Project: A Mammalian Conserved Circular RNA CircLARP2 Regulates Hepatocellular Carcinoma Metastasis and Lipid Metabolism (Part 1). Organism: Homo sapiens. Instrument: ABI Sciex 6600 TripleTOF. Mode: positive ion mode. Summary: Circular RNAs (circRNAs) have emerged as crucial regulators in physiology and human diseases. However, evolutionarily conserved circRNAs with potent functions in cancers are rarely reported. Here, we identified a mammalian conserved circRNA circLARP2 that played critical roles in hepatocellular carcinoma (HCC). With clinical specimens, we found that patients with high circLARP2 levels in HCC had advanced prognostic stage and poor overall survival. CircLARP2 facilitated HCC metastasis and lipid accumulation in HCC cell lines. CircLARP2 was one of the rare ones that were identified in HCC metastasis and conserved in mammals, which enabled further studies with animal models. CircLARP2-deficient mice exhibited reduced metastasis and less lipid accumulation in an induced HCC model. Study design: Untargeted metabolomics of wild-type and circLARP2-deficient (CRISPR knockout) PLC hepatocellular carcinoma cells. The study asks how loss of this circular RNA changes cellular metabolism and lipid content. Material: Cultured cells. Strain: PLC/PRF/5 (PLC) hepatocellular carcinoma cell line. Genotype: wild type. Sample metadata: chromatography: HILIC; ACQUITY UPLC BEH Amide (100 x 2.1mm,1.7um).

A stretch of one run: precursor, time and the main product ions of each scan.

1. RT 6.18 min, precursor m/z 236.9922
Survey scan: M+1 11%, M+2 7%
# m/e  intensity
59.0460  100
113.9814  50

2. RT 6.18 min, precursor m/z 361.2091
# m/e  intensity
104.1055  100
60.0784  4

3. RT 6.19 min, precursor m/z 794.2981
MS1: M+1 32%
# m/e  intensity
794.2958  100
537.1931  65
280.0921  14
104.1041  4
361.2155  2

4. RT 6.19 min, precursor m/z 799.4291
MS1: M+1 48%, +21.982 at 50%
# m/e  intensity
799.4288  100
537.1866  12
794.3077  12
623.3500  8
623.3185  7
623.3746  7
280.0921  5
453.2402  5
537.2159  5
710.3769  5
104.1098  3
524.2668  3
595.3449  3
794.3315  3

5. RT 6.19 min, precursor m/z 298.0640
# m/e  intensity
104.1041  100
40.9606  68
86.0932  30
60.0784  20
193.1124  20
166.0959  10
206.0482  10
238.9837  10

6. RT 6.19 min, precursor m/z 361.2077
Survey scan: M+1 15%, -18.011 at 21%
# m/e  intensity
104.1055  100
60.0784  4

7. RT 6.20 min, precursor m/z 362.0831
# m/e  intensity
104.1055  100
105.1101  67
221.0216  35
285.0004  24
86.0932  19
344.0592  19
266.9875  16
198.9695  13
344.0800  13
166.0651  11
267.0035  11
280.0898  11
60.0773  8
124.9935  8

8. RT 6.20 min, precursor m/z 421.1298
# m/e  intensity
280.0921  100
221.0216  64
104.1026  45
86.0971  6
198.9695  6
164.0287  3

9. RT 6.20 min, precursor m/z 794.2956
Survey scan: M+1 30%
# m/e  intensity
794.3038  100
537.1964  85
280.0945  8
104.1055  4

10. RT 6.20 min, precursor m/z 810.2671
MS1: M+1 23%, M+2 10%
# m/e  intensity
553.1649  100
810.2723  46
296.0682  42
794.3117  17
361.2155  9
537.2094  8
104.1026  4

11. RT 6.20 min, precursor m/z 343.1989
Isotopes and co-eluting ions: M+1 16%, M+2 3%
# m/e  intensity
86.0973  100
71.0726  13
56.0508  4

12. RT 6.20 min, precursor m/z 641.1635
# m/e  intensity
384.0563  100
280.1020  47
545.1768  46
324.9936  24
486.1110  24
545.1506  24
104.1042  16
280.1114  16
325.0062  16
486.0893  16
641.1730  16
280.0690  8
369.1862  8
427.0266  8

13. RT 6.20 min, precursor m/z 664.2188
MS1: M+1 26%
# m/e  intensity
280.0972  100
537.2102  62
407.1230  59
664.2167  41
104.1099  35
456.0784  21
545.1572  21
407.0862  21
456.0514  14
545.1932  14
537.1516  14
361.1973  7

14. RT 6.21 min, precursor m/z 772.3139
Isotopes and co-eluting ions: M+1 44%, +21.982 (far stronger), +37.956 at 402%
# m/e  intensity
515.2111  100
258.1081  21
361.2133  4

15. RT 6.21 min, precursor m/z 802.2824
# m/e  intensity
545.1735  100
794.3049  36
486.1141  22
515.2143  22
537.2037  22
553.1624  22
794.3207  22
296.0638  14
486.1420  14
537.1809  14
545.2326  14
553.1823  14
794.3564  14
795.2834  14

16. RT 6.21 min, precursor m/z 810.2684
# m/e  intensity
553.1691  100
296.0590  51
810.2695  41
104.1099  3

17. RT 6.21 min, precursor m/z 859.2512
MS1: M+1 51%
# m/e  intensity
859.2523  100
553.1624  26
537.1841  20
553.1888  20
296.0686  13
553.1492  13
810.2575  13
104.1042  7
280.0855  7
361.1947  7
594.1840  7
602.1332  7
602.1643  7
641.3189  7

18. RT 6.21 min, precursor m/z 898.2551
# m/e  intensity
802.2693  100
802.3131  81
545.1440  18
545.2097  18
641.1375  18
641.1624  18
641.1766  18
104.1042  9
537.2004  9
862.1917  9

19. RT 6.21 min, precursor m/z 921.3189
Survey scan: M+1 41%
# m/e  intensity
664.2131  100
921.3054  91
664.2493  24
794.3406  19
794.2930  19
794.3247  19
664.2710  19
537.1971  15
537.1776  10
537.2232  10
296.0590  5
664.0827  5
713.1559  5
713.1897  5

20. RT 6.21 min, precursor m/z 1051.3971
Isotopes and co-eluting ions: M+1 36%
# m/e  intensity
1051.4044  100
794.2970  48
537.1907  1

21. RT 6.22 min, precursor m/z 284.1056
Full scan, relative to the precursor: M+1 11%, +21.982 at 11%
# m/e  intensity
124.9984  100
166.0635  79
86.0933  67
104.1099  39
221.0219  34
266.0908  34
101.0374  27
207.0199  27
266.1000  27
60.0850  20
221.0094  20
71.0714  14
184.0685  14
225.0323  14

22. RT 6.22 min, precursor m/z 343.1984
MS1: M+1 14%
# m/e  intensity
86.0960  100
71.0726  12

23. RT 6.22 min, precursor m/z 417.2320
# m/e  intensity
160.1308  100
101.0614  5
60.0796  4
86.0960  4
104.1057  4

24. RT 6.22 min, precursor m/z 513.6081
# m/e  intensity
104.1013  100
160.1290  100
104.1071  50
258.1104  50
258.1262  50

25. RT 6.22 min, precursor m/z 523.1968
# m/e  intensity
310.1176  100
523.1935  82
464.1172  66
240.0976  49
266.0931  49
221.0157  33
248.0644  33
266.1092  33
310.1003  33
369.1943  33
464.1384  33
104.0999  16
122.0762  16
221.0303  16

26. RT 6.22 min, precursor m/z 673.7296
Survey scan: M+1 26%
# m/e  intensity
296.0614  100
537.1874  37
280.0831  30
553.1591  30
553.1855  30
104.1028  12
236.9918  12
280.1114  6
297.0608  6
361.1973  6
464.1051  6
505.0802  6
537.2493  6
538.1780  6

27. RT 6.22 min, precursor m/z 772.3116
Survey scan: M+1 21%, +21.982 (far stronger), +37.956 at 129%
# m/e  intensity
515.2143  100
258.1104  18

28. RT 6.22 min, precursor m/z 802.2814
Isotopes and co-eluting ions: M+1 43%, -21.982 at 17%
# m/e  intensity
802.2932  100
794.3128  65
545.1932  45
553.1657  28
545.1604  28
537.1776  23
794.2653  23
296.0565  17
296.0856  17
515.1952  17
515.2079  17
545.2228  17
553.1888  17
794.3406  17

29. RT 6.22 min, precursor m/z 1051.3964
# m/e  intensity
1051.4089  100
794.3049  51
537.2037  2

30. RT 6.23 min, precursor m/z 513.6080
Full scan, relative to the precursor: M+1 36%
# m/e  intensity
104.1071  100
258.1217  100
126.9985  67
86.0960  33
87.0924  33
105.1016  33
186.0815  33
256.1028  33
258.1013  33
280.0926  33

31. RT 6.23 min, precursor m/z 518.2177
# m/e  intensity
260.1168  100
258.1104  57
104.1085  49
261.1331  49
259.1137  48
105.1074  29
105.1132  29
260.0964  29
518.2137  19
106.1024  10
106.1168  10
107.1165  10
274.1393  10
364.2000  10

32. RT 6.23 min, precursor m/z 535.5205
# m/e  intensity
280.0949  100
104.1057  50
104.1114  50
258.1149  50
280.1043  50
281.0411  50
296.0614  50
406.1228  50

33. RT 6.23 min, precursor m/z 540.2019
# m/e  intensity
280.0996  100
105.1103  32
281.0930  32
282.0928  32
283.1015  32
280.0808  32
104.1057  24
221.0157  16
223.0320  16
309.1187  16
309.1409  16
368.1987  16
522.2008  16
223.0069  8

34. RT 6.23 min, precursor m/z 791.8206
# m/e  intensity
663.2211  100
663.2393  75
534.1953  50
534.6728  25
662.6567  25
662.7074  25
662.7689  25

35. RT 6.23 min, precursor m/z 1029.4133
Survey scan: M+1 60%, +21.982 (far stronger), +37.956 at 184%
# m/e  intensity
515.2175  100
772.3167  80
772.3557  56
258.0946  9
258.1036  4
769.9052  4

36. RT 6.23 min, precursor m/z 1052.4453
# m/e  intensity
795.3112  100
794.3089  44
537.1711  6
538.1976  6
1049.0592  6
537.2037  4

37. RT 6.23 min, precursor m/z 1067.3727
# m/e  intensity
1067.3759  100
810.2775  59
1052.3934  11
1052.4253  11
296.0638  5
553.1525  5
553.1790  5
794.2693  5
810.3655  5
794.2416  3
794.2891  3
795.2716  3
795.3073  3
795.3389  3

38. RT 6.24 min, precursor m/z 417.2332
# m/e  intensity
160.1362  100
55.0568  5
101.0586  5
104.1085  5
280.1067  5

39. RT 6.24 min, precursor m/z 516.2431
# m/e  intensity
258.1081  100
259.1137  94
104.1071  41
105.1088  15

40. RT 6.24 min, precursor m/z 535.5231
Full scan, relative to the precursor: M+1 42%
# m/e  intensity
104.1057  100
105.1117  80
259.1070  60
258.0923  40
516.2164  20

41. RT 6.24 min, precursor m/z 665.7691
# m/e  intensity
280.0973  100
537.1907  95
104.1057  18
538.2073  11
281.1047  4
361.1974  4
272.1165  3

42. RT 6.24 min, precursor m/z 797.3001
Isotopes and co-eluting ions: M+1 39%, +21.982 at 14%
# m/e  intensity
797.2979  100
540.2141  49
539.1858  39
538.2008  28
537.2102  20
537.1841  14
280.0855  11
281.0835  11
280.1161  8
539.2249  8
104.1013  6
105.1031  6
282.0833  6
282.0975  6

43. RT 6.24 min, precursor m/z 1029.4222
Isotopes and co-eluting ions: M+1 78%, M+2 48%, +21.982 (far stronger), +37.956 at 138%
# m/e  intensity
1029.4351  100
515.2111  67
772.3010  64
1026.1959  9
258.1104  5
513.5889  5

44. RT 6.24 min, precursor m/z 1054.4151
# m/e  intensity
1054.4048  100
797.2979  46
796.3260  32
797.3256  31
795.2914  25
772.3518  13
795.3192  13
796.3657  13
515.2048  6
772.2893  6
794.3168  6
795.2557  6
795.3429  6
796.2586  6

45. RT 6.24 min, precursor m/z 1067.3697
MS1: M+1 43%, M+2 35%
# m/e  intensity
1067.3575  100
810.2736  69
553.1658  9
553.2054  6
553.1327  3
794.2852  3
807.7515  3
1063.9950  3
810.3416  3

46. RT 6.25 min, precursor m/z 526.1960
# m/e  intensity
104.1071  100
258.1126  40
280.0737  21
280.0878  21
133.0826  14
258.1261  14
269.0859  14
240.0932  7
259.1114  7
272.1210  7
280.1066  7
434.0563  7
434.0856  7
448.0740  7

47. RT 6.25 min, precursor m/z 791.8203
# m/e  intensity
663.2571  100
104.1071  67
534.6856  67
663.2101  67
104.0985  33
515.2173  33
515.2397  33
534.1756  33
534.1951  33
662.7289  33
663.7313  33

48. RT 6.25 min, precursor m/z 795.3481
# m/e  intensity
538.2006  100
537.2003  45
280.0925  13
104.1071  9
281.0929  7

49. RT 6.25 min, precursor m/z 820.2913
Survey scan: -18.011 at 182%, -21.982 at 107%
# m/e  intensity
820.2961  100
802.2930  94
537.1938  68
545.1931  68
795.2674  68
538.1746  54
280.1019  41
537.1710  41
538.2072  41
563.1651  41
563.2051  41
802.3488  40
537.2198  27
538.2300  27

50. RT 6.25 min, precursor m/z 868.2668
# m/e  intensity
537.1938  100
611.1943  75
296.0686  50
611.1005  50
280.0760  25
537.1677  25
537.2263  25
545.1669  25
794.3008  25
865.5121  25

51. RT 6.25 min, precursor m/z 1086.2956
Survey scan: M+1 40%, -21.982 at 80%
# m/e  intensity
1086.2954  100
829.2108  17
829.1460  13
104.1056  3
280.0854  3
515.2046  3
537.1612  3
794.2968  3
1082.8616  3

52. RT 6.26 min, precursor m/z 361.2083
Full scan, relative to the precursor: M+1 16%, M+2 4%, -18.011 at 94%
# m/e  intensity
104.1071  100

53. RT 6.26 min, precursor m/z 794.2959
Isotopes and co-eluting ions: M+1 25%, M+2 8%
# m/e  intensity
794.3047  100
537.1906  94
280.0925  9
104.1056  3

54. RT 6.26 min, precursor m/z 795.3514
# m/e  intensity
538.2006  100
537.2003  50
280.0948  19
281.0929  8
104.1071  7
362.2048  4
361.2053  4

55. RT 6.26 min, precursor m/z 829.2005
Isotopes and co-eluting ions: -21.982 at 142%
# m/e  intensity
829.1946  100
537.1938  15
795.2911  15
280.0831  13
572.1141  11
104.1099  8
538.1779  8
538.2104  8
537.1612  5
572.0738  5
795.2595  5
795.3784  5
280.1113  3
281.0740  3

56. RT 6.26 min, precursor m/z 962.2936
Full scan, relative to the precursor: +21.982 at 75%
# m/e  intensity
962.3013  100
705.2036  31
794.3285  9
537.1775  6
705.2671  6
794.2730  6
794.3483  6
796.2861  6
802.2373  6
280.0784  3
515.2206  3
705.1178  3
705.2932  3
795.3189  3

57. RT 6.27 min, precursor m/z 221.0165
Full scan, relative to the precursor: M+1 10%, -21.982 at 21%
# m/e  intensity
55.0558  100

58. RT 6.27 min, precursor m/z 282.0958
# m/e  intensity
223.0238  100
104.1028  60
106.1140  15
221.0200  15
222.0239  15
70.0257  7
86.0074  7
86.0947  7
87.0964  7
88.1012  7
105.0988  7

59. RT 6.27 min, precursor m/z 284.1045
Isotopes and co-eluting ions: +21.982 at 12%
# m/e  intensity
86.0947  100
124.9985  85
166.0654  56
101.0403  40
266.1047  24
207.0261  20
207.0099  16
60.0807  12
71.0703  12
104.0985  12
104.1086  12
150.9987  12
184.0724  12
284.1003  12

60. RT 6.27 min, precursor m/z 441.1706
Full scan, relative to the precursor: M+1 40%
# m/e  intensity
104.1071  100
258.1151  95
184.0610  33
184.0724  33
124.9985  11
221.0095  11

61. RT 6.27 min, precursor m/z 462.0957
# m/e  intensity
136.0560  100
97.0298  67
133.0486  33
250.0871  33
268.0982  33
340.9962  33
462.0944  33

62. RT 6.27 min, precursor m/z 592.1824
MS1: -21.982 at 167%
# m/e  intensity
280.0951  100
296.0688  82
280.0763  61
104.1100  37
258.1038  37
296.0495  25
221.0116  12
258.1173  12
592.1891  12

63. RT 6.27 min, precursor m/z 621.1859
# m/e  intensity
104.1043  100
280.0880  100
280.1045  100
258.1173  67
448.0745  67
456.0637  67
537.1682  67
537.1975  67
221.0095  33
258.0970  33
302.0492  33
456.0967  33
525.2175  33

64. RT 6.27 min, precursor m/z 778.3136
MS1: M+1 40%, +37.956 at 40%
# m/e  intensity
521.2125  100
521.2446  100
778.3115  100
104.1014  50
280.1021  50
537.2007  50
762.2668  50

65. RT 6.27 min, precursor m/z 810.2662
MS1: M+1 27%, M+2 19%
# m/e  intensity
553.1694  100
296.0616  55
361.2083  5
104.1071  3

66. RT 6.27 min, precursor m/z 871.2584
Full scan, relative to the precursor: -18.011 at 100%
# m/e  intensity
871.2523  100
537.2073  27
614.1897  27
614.1688  20
104.1071  14
280.0904  14
553.1793  14
810.2380  14
296.0640  7
515.2083  7
537.1617  7
537.2170  7
553.1429  7
614.2036  7

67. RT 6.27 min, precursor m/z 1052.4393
# m/e  intensity
795.3117  100
794.2935  62
794.2658  43
794.3530  28
537.2106  10
538.1881  10
871.2772  10
280.0927  5
537.1714  5
889.1288  5
889.1666  5
889.2168  5
981.3270  5
1049.1326  5

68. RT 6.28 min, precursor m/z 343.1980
# m/e  intensity
86.0973  100
71.0738  25
56.0519  7

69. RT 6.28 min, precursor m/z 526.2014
# m/e  intensity
104.1071  100
258.1151  70
86.1012  25
133.0827  25
280.0833  25
280.1045  25
434.0567  25
515.2242  25
89.0521  12
133.0908  12
259.1049  12
272.1329  12
327.1811  12
327.2142  12

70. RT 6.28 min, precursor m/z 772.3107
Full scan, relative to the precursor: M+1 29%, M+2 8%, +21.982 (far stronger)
# m/e  intensity
515.2210  100
258.1015  16
104.1057  5

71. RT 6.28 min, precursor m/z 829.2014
# m/e  intensity
829.1993  100
572.0911  21
280.0904  19
537.1943  10
104.1043  7
545.1903  3
564.1364  3
572.1516  3
86.0921  1
221.0137  1
258.1060  1
361.1869  1
515.1955  1
538.1946  1

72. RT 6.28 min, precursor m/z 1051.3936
# m/e  intensity
1051.3960  100
794.2975  50
537.1910  3
537.2301  2

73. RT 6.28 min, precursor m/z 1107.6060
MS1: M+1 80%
# m/e  intensity
795.3394  100
1051.4050  100
1104.1354  100
1104.1681  100
104.1071  50
258.1038  50
280.0716  50
537.1747  50
537.2106  50
794.2579  50
794.3094  50
794.3411  50
850.2515  50
1051.3367  50

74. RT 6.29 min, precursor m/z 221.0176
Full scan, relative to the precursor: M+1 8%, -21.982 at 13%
# m/e  intensity
60.0828  100

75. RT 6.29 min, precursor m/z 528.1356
# m/e  intensity
280.0856  100
221.0241  12
104.1042  11
258.1240  3

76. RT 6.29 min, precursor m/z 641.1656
# m/e  intensity
384.0702  100
545.1802  42
486.1018  20
280.0856  16
104.1042  12
486.1421  12
641.1625  12
545.2295  12
324.9734  8
324.9962  8
383.0601  8
486.0708  8
545.1310  8
86.0986  4

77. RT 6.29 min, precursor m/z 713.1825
# m/e  intensity
280.0950  100
456.0785  71
104.1057  53
537.1908  53
104.1157  36
361.2215  36
221.0115  18
296.0615  18
421.1580  18
456.0335  18

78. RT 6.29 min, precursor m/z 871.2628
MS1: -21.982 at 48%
# m/e  intensity
871.2727  100
614.1964  17
280.0856  14
104.1042  10
537.1843  10
537.2071  10
614.1512  10
537.2429  7
614.1372  7
296.0542  3
361.1974  3
515.2081  3
515.2336  3
539.1891  3

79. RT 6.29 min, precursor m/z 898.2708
# m/e  intensity
802.3054  100
802.2576  64
545.1967  20
641.1625  15
280.1020  10
545.1573  10
641.2159  10
802.2178  10
862.2621  10
104.1100  5
258.1014  5
280.0761  5
296.0542  5
486.1018  5

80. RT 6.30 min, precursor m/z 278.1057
# m/e  intensity
133.0275  100
172.0581  60
102.0569  45
246.0721  45
56.0466  30
61.0112  30
72.0474  30
87.0268  30
100.0145  30
110.0598  30
116.0689  30
144.0559  30
154.0443  30
172.0692  30

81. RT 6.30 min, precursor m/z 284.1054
# m/e  intensity
86.0986  100
125.0000  78
166.0636  36
101.0416  20
266.0909  20
207.0301  18
184.0762  16
60.0818  11
146.0326  11
71.0714  8
103.0403  8
104.1014  8
70.0622  6
85.0340  6

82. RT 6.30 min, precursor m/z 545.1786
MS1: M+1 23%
# m/e  intensity
427.0383  100
104.1071  40
486.1328  40
280.0903  30
427.0180  30
486.0925  30
86.0934  20
280.0997  20
296.0615  20
545.1770  20
297.0682  10
310.1053  10
369.2133  10
426.0110  10

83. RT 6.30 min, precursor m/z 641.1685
# m/e  intensity
384.0564  100
545.1934  50
545.1704  48
280.0809  33
486.1018  33
104.1057  17
324.9886  17
486.1328  17
545.1376  17
298.0742  8
351.0544  8
369.2025  8
382.8841  8
388.0848  8

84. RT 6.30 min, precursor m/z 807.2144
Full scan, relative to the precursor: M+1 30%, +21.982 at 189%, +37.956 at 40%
# m/e  intensity
537.1876  100
550.1031  100
550.1426  100
104.1042  67
280.0832  67
506.1262  67
763.2251  67
377.0798  33
537.1484  33
537.2332  33
545.1770  33
634.1721  33
634.2039  33
653.1990  33

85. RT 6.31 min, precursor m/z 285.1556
# m/e  intensity
136.0985  100
153.1213  58
109.0757  17
224.9648  17
119.0567  11
69.0379  6
86.0947  6
87.0976  6
94.0683  6
124.9921  6
146.0648  6
150.0986  6
207.0280  6
221.8458  6

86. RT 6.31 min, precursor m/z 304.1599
# m/e  intensity
70.0645  100
116.0644  100
102.0612  67
115.0884  67
158.0924  67
84.0391  33
86.0907  33
112.0842  33
114.0971  33
116.0734  33
130.0412  33
130.0909  33
154.0513  33
175.1147  33

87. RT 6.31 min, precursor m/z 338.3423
# m/e  intensity
69.0671  100
69.0753  100
221.0240  100
59.0590  50
95.0796  50
104.0985  50
186.9643  50
204.9849  50

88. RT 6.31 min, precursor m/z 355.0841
# m/e  intensity
136.0559  100
58.0632  80
97.0256  60
226.0431  60
226.0579  60
250.0914  60
250.1070  60
174.0082  40
58.0686  20
115.0508  20
136.0739  20
173.0290  20
274.0974  20
292.0517  20

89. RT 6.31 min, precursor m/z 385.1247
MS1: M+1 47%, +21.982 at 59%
# m/e  intensity
136.0624  100
134.0294  98
88.0207  33
175.1129  25
266.1000  25
175.1203  16
266.0862  16
325.9797  16
326.0102  16
97.0256  8
119.0260  8
186.0029  8
265.0191  8
270.1451  8

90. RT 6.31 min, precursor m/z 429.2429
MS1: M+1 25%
# m/e  intensity
116.0750  100
342.1621  100
86.0999  50
116.0840  50
197.0439  50
255.1300  50
255.1479  50
259.1047  50
302.1809  50
314.1718  50
331.1555  50
332.1818  50
332.2099  50
342.1777  50

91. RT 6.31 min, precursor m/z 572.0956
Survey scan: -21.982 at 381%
# m/e  intensity
280.0949  100
104.1099  16
221.0198  16
572.0975  11
86.0973  5
288.0669  5
461.0525  5
